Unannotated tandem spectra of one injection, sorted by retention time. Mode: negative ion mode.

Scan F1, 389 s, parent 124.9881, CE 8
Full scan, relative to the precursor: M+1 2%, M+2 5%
106.9774 (241)
124.9884 (999)

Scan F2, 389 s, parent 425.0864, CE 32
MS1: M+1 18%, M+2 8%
111.0055 (999)
112.0097 (86)
113.0125 (34)
119.0124 (25)
136.9840 (48)
154.9955 (100)
169.0105 (125)
175.0398 (155)
195.0152 (23)

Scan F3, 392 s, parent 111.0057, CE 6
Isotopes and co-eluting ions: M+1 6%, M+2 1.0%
111.0056 (999)
111.0383 (122)
111.0609 (16)

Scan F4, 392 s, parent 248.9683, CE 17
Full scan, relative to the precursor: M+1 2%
113.1322 (31)
117.0086 (89)
119.0126 (25)
119.0872 (8)
138.9865 (69)
148.9796 (28)
162.0724 (26)
175.0396 (9)
177.8564 (46)
186.9791 (25)
192.0067 (23)
218.9903 (37)
229.9987 (23)
248.9679 (999)

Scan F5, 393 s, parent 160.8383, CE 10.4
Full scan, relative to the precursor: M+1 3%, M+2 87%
108.0154 (209)
108.0317 (48)
117.0392 (116)
118.0219 (825)
119.0100 (102)
120.9240 (133)
143.0266 (167)
145.8882 (155)
160.8381 (999)

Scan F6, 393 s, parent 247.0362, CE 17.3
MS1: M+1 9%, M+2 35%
108.0437 (763)
111.0016 (401)
120.9482 (201)
125.0601 (617)
125.8677 (925)
128.9804 (374)
131.0130 (375)
134.0235 (723)
160.8446 (207)
162.0018 (380)
163.0135 (509)
165.0427 (292)
175.0394 (951)
177.8588 (177)
178.9912 (334)
187.9790 (302)
188.9794 (218)
192.9490 (338)
202.9867 (838)
203.0759 (94)
208.9650 (999)
218.0569 (460)
247.0396 (223)

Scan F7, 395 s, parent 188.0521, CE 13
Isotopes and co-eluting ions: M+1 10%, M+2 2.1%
100.0737 (233)
101.0794 (122)
101.9847 (59)
102.0522 (999)
103.0568 (271)
110.9863 (148)
126.0488 (77)
126.9793 (72)
128.0329 (416)
129.0113 (106)
131.0449 (132)
132.0433 (62)
144.0594 (82)
146.0203 (404)
146.9972 (45)
147.0257 (48)
147.0462 (97)
172.0169 (28)
188.0518 (162)

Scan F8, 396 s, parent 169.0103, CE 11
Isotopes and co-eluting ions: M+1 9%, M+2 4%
110.9998 (57)
112.0514 (121)
124.0100 (85)
125.0202 (999)
126.0242 (425)
128.0303 (115)
132.8611 (28)
134.8593 (274)
169.0115 (179)

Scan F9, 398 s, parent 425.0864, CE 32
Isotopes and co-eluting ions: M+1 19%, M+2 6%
111.0060 (999)
112.0075 (62)
124.0008 (27)
125.0203 (26)
125.0405 (31)
136.9836 (84)
154.9935 (82)
156.8926 (22)
169.0111 (149)
175.0376 (146)
176.0414 (50)
189.0361 (21)
202.0452 (23)
219.0440 (29)

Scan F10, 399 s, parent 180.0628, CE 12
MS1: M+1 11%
109.0272 (130)
112.9979 (99)
119.0475 (999)
119.0784 (26)
120.0510 (359)
123.0088 (182)
124.0059 (674)
134.0568 (152)
136.0179 (200)
136.0382 (204)
145.8962 (200)
162.9165 (172)
163.0342 (302)
180.0638 (602)

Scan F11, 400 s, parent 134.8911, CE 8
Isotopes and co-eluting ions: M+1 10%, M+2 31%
100.9210 (235)
116.9931 (44)
134.8910 (999)

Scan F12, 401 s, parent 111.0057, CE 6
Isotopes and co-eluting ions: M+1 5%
111.0056 (999)

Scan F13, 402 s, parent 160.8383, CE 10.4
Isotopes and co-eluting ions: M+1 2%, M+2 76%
118.0265 (999)
119.0138 (71)
119.0290 (95)
134.0232 (71)
145.8880 (63)
160.8380 (501)

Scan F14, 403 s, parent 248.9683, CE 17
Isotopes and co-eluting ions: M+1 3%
114.9934 (34)
136.0219 (39)
152.0330 (41)
164.0086 (47)
165.0515 (18)
178.8561 (21)
180.9859 (21)
186.9757 (22)
192.0220 (11)
195.0158 (19)
208.0933 (10)
216.8592 (27)
223.0313 (19)
230.9926 (12)
248.9670 (999)

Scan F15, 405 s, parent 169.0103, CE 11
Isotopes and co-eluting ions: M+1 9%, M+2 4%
107.0102 (62)
109.0263 (122)
124.0125 (187)
125.0217 (999)
126.0239 (176)
126.0472 (41)
127.0304 (39)
128.0291 (46)
132.8648 (96)
134.8467 (74)
134.8613 (111)
142.9799 (44)
169.0091 (281)

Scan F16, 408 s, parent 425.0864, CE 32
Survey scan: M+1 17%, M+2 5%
111.0054 (999)
112.0093 (60)
117.0320 (39)
125.0351 (34)
127.0189 (23)
136.9823 (30)
137.9873 (60)
154.9949 (105)
155.0126 (38)
162.8892 (24)
169.0094 (124)
175.0378 (139)
176.0413 (44)
187.0797 (28)
219.0431 (23)
232.9913 (21)
259.0168 (27)
297.0107 (22)
353.0788 (23)

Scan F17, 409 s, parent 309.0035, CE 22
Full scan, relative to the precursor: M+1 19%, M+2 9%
110.9826 (34)
111.0056 (999)
112.0098 (50)
112.9804 (48)
119.0141 (33)
120.9746 (111)
121.0051 (36)
122.9704 (33)
125.0196 (65)
126.0238 (22)
134.9901 (61)
136.9855 (166)
136.9983 (101)
139.0113 (24)
143.0069 (29)
144.9015 (34)
145.9902 (33)
146.9880 (21)
152.9969 (49)
154.9945 (164)
166.0282 (29)
169.0084 (111)
169.0255 (56)
170.1144 (42)
183.0053 (155)
184.0022 (38)
192.0263 (27)
204.9879 (52)
214.9908 (28)
219.0649 (39)
220.8555 (29)
221.0419 (26)
225.0375 (21)
267.9866 (21)
275.1822 (22)
290.9633 (29)

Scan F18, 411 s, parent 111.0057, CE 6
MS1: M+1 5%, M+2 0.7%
110.9760 (216)
111.0071 (999)

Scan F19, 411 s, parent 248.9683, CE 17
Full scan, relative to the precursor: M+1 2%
111.0053 (26)
117.0317 (9)
119.0138 (33)
162.0493 (36)
178.8432 (20)
179.8494 (25)
184.0057 (11)
205.0054 (36)
221.9800 (16)
248.9679 (999)

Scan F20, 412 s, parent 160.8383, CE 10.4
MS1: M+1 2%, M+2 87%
104.0308 (182)
113.0001 (103)
116.0131 (349)
116.9074 (276)
118.0256 (675)
119.0290 (999)
122.0067 (175)
132.0037 (663)

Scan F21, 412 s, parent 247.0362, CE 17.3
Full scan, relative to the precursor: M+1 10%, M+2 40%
110.9833 (807)
111.0058 (912)
111.0791 (239)
118.0510 (999)
123.0028 (725)
136.0222 (755)
161.0205 (513)
161.8916 (167)
162.0148 (485)
168.0640 (499)
176.8553 (365)
178.8538 (309)
178.9726 (364)
186.0376 (307)
191.0240 (318)
203.0858 (262)
204.0695 (788)
204.8861 (303)
205.0357 (411)
231.1088 (762)

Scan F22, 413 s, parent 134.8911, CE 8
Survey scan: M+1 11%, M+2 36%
100.9220 (687)
107.0336 (49)
134.8909 (999)

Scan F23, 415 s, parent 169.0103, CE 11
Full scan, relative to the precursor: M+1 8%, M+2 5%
111.0017 (27)
112.9137 (32)
124.0111 (43)
125.0215 (999)
126.0254 (130)
128.0301 (84)
128.9929 (62)
134.8612 (443)
136.9290 (37)
169.0097 (110)

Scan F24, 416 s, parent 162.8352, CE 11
103.0527 (194)
104.0556 (262)
108.0114 (168)
108.0283 (67)
118.0283 (180)
119.0252 (126)
121.0253 (460)
137.0228 (66)
147.8878 (31)
162.8342 (999)

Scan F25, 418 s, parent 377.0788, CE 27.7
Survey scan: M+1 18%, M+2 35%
101.0202 (209)
113.0227 (579)
119.0135 (811)
119.0322 (939)
130.8696 (152)
140.0184 (421)
141.0629 (840)
149.0808 (703)
154.9881 (170)
174.0552 (212)
178.9679 (175)
179.0518 (295)
187.0037 (999)
187.0367 (277)
190.0053 (553)
199.0477 (326)
229.0123 (176)
229.0819 (188)
232.9601 (178)
236.0045 (366)
251.1591 (258)
257.0202 (322)
289.9780 (191)
297.9838 (326)
299.2592 (158)
301.0207 (370)
302.8964 (244)
302.9395 (439)
322.7770 (362)
323.9777 (421)
336.9514 (389)
338.9825 (170)
340.9833 (158)
341.1065 (592)
348.9631 (225)
349.1770 (158)

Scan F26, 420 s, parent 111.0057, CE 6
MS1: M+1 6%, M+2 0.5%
111.0042 (999)

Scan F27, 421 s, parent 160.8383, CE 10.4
104.0485 (112)
118.0281 (744)
120.0385 (264)
120.9934 (228)
143.0332 (153)
160.8385 (999)

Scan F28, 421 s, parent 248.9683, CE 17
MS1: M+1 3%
102.0322 (28)
102.0480 (6)
115.0532 (63)
119.0145 (51)
160.9986 (21)
161.9793 (42)
171.1412 (9)
189.9830 (27)
191.9969 (31)
195.0150 (13)
203.9354 (17)
206.0078 (23)
210.9612 (24)
221.0845 (31)
248.9674 (999)

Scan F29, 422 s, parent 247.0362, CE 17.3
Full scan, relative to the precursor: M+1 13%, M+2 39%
110.9906 (301)
111.0072 (117)
111.1246 (355)
112.0366 (598)
119.0060 (257)
132.9933 (374)
146.9541 (251)
168.9776 (999)
175.0401 (527)
181.0190 (609)
189.9716 (552)
194.0776 (264)
198.9933 (208)
218.9863 (425)
226.9881 (150)
237.2325 (480)

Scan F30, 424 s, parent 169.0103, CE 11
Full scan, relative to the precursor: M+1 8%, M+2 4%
108.0175 (116)
124.0138 (139)
125.0206 (999)
126.0238 (133)
128.0317 (127)
131.0768 (49)
132.8641 (191)
134.8426 (58)
134.8605 (275)
136.8577 (137)
169.0107 (245)

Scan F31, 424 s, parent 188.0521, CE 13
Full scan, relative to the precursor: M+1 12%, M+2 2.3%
100.0719 (219)
101.0760 (84)
102.0163 (45)
102.0540 (999)
103.0528 (31)
105.0169 (54)
127.0735 (81)
128.0017 (97)
128.0324 (407)
129.0160 (153)
144.0581 (116)
146.0186 (449)
146.0439 (219)
147.0217 (37)
170.0331 (23)
173.0308 (65)

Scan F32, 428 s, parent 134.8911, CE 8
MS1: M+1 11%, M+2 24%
100.9228 (615)
101.1250 (13)
106.9633 (43)
116.9940 (25)
134.8924 (999)

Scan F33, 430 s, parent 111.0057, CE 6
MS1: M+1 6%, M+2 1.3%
111.0054 (999)
111.0273 (28)

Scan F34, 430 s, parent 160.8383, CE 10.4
103.0529 (54)
118.0267 (999)
118.1493 (103)
119.0328 (86)
143.0215 (94)
160.8385 (859)

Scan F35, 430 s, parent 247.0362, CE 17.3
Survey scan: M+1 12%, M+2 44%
109.9148 (786)
131.0781 (886)
135.0410 (507)
160.8380 (938)
162.0148 (916)
186.9633 (999)
199.9915 (457)
200.9825 (944)
206.9647 (583)
206.9851 (357)

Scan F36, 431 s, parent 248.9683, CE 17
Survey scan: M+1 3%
102.9939 (50)
110.9726 (13)
117.9136 (19)
121.0417 (10)
133.0053 (33)
150.0387 (13)
154.9448 (6)
161.0101 (21)
161.0191 (18)
164.0647 (52)
164.9904 (13)
168.0952 (6)
173.9909 (14)
186.8818 (19)
204.0701 (14)
210.9777 (20)
212.9665 (14)
217.9860 (15)
248.9674 (999)

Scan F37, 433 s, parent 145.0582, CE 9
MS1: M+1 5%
101.0655 (253)
106.9093 (81)
109.0345 (999)
127.0500 (453)
128.0332 (440)
128.0453 (808)
145.0574 (916)

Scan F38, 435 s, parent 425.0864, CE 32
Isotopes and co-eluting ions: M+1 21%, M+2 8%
106.9771 (21)
110.9841 (100)
111.0058 (999)
112.0110 (51)
114.9869 (32)
119.0102 (27)
125.0372 (38)
127.0149 (98)
128.0057 (22)
130.0368 (22)
136.9832 (187)
143.0374 (28)
154.9946 (83)
156.0002 (28)
169.0078 (80)
169.0281 (84)
170.0047 (28)
175.0370 (90)
188.0472 (21)
205.0043 (25)
219.0239 (26)
219.0432 (27)
237.0855 (608)
238.0857 (81)
239.0932 (78)
245.0113 (22)
276.9756 (28)
277.0052 (35)
284.9780 (23)
296.9866 (24)
319.0067 (34)
320.0646 (24)
365.9875 (22)
409.0932 (24)

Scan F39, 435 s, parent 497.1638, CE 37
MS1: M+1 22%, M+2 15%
237.0864 (999)
238.0903 (92)
239.0838 (58)

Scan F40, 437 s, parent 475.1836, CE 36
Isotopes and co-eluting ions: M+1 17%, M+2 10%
237.0870 (999)
238.0900 (85)
239.0826 (34)

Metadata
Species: Homo sapiens
Instrument: Agilent 6550 QTOF
Preparation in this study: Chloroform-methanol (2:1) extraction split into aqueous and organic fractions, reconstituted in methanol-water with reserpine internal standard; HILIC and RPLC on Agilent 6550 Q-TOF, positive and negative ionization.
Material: follicular fluid
Method: HILIC negative mode
Sample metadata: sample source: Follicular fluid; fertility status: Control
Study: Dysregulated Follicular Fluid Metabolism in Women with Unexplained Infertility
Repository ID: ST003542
